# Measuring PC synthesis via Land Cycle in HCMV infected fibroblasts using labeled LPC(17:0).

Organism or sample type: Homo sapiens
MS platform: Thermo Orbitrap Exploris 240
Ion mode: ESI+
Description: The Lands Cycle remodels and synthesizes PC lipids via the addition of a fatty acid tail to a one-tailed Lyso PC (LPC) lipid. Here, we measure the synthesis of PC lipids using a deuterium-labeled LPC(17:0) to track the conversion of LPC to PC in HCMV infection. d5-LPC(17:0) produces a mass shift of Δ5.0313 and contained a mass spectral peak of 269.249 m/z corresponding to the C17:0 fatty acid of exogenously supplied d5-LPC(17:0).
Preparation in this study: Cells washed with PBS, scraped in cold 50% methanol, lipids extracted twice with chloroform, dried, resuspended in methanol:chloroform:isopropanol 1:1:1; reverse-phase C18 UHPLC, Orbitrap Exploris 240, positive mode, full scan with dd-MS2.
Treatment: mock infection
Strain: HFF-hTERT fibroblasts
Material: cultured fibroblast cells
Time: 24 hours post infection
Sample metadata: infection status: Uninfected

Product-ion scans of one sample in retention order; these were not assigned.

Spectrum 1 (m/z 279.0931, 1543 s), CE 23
61.9429 39
95.0158 39
109.0097 44
180.1923 39
184.9841 43
202.0775 197
279.0929 999

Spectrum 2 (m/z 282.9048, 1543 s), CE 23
57.9661 130
97.9769 135
202.0780 999
203.0812 223
228.9651 364

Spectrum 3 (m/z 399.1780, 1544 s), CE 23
202.0779 75
228.9700 36
283.9307 20
331.3958 27
386.4084 21
399.1778 999

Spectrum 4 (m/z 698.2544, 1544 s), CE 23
73.5872 174
79.1675 183
87.1794 173
195.1560 193
202.0778 999
369.1254 172

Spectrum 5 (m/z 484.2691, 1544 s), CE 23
66.0087 182
142.0493 186
202.0779 999
229.8073 194
257.9528 245
362.9177 172
484.2755 525

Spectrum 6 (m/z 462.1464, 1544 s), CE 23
102.0432 177
196.2416 196
202.0780 999
212.0314 167
217.9857 184
228.9590 527
228.9745 328
252.1095 191

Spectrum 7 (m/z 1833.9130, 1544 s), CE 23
163.5511 270
202.0782 999
203.0830 291
530.4754 239
615.2584 247
709.1776 260
1092.7593 259

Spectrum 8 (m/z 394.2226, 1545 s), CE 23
133.1496 155
202.0772 999
203.0835 156
228.9716 210
261.7231 164
296.1595 191

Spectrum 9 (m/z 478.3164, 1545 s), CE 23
55.9400 179
83.0411 160
86.9977 201
132.9938 225
133.1725 199
202.0780 999
202.0893 166
228.9602 175
294.7699 173
327.3499 193

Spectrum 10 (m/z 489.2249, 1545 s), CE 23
202.0776 333
221.0176 66
393.1436 66
421.8265 68
465.7295 71
489.2267 999

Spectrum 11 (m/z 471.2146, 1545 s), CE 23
78.0455 166
202.0777 938
279.9274 160
335.7386 211
426.9355 171
471.2148 999

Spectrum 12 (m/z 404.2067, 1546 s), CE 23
222.7450 824
228.9696 881
353.7313 999
353.9430 726

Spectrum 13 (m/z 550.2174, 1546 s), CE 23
68.3551 892
77.4380 872
92.5164 826
93.8688 928
96.3006 831
99.8129 999
179.0206 905
245.4710 836

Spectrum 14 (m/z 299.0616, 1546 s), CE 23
56.0194 456
63.9600 455
118.0318 505
225.1277 999
226.2591 448
239.0621 496
258.1326 515

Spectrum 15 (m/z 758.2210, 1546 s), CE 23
111.9147 52
134.0729 54
167.0560 99
221.0850 172
225.0426 77
239.0952 196
281.0503 292
295.1037 82
299.0406 43
299.0614 999
299.0817 82
341.0181 148
355.0697 446
359.0281 380
400.1976 55
415.0361 472
429.0885 534
438.9394 50
503.1075 483
595.4099 49
624.5461 49
758.2209 61

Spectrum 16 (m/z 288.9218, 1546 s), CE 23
51.9985 744
61.6125 705
63.4685 719
65.7113 655
83.1382 719
97.4479 712
126.6982 709
143.4405 749
220.9343 999
228.5419 739

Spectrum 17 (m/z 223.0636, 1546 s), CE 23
81.1011 176
102.9371 153
120.0368 178
164.1705 142
223.0634 999

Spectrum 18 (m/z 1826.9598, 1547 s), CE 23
170.5887 751
192.4265 767
310.1302 893
311.4620 769
327.7698 821
577.0674 950
1159.7262 749
1309.8400 841
1629.8867 999
1732.1158 820
1802.3914 924

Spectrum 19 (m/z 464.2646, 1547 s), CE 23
155.1120 913
241.0567 961
360.9393 956
397.0087 999
460.9843 920

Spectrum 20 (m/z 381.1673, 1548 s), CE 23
54.9505 58
228.9631 194
243.9765 47
335.0464 49
381.1667 999

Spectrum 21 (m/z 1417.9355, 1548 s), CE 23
202.0892 999
212.7510 658
305.8845 629
391.0504 571
405.0149 699
682.2827 718
838.7637 624

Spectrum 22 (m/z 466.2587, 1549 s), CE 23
95.0312 843
114.9526 675
115.9655 827
160.0882 766
182.0107 775
191.9399 745
210.8173 802
220.7667 756
236.0378 677
240.2064 794
461.8520 999

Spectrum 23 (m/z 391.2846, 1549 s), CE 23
64.2305 485
66.3071 520
91.7844 522
132.5156 477
133.9241 447
138.2757 504
139.6575 511
160.5675 469
202.0894 999
319.6793 523

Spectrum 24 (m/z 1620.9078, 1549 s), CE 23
152.4772 190
152.8602 202
189.5016 224
228.9662 999
237.2480 203
278.8945 177
469.0829 194
744.3289 195
753.6558 208
849.0067 220
1155.3508 209
1211.8599 213

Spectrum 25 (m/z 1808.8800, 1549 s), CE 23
157.9578 967
240.5387 869
293.2685 728
319.5703 861
481.2344 999
775.0295 962
888.1525 864
1433.7108 901

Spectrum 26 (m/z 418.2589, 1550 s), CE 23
64.9183 743
66.0312 744
88.9780 999
113.0715 782
127.1052 800
176.0814 751
279.2804 855
374.9903 846

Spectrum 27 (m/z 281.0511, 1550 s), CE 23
92.0061 237
124.8783 259
228.9678 267
281.0513 999

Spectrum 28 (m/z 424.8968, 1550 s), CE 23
96.9651 884
109.9290 894
189.1765 783
196.1236 999
245.2672 856
297.9890 803

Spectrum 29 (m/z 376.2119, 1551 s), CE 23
76.0427 636
76.9519 549
146.0558 681
228.9652 999
233.9039 628

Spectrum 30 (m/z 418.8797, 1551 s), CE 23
226.9556 890
236.1598 999
314.0948 996
381.9689 870
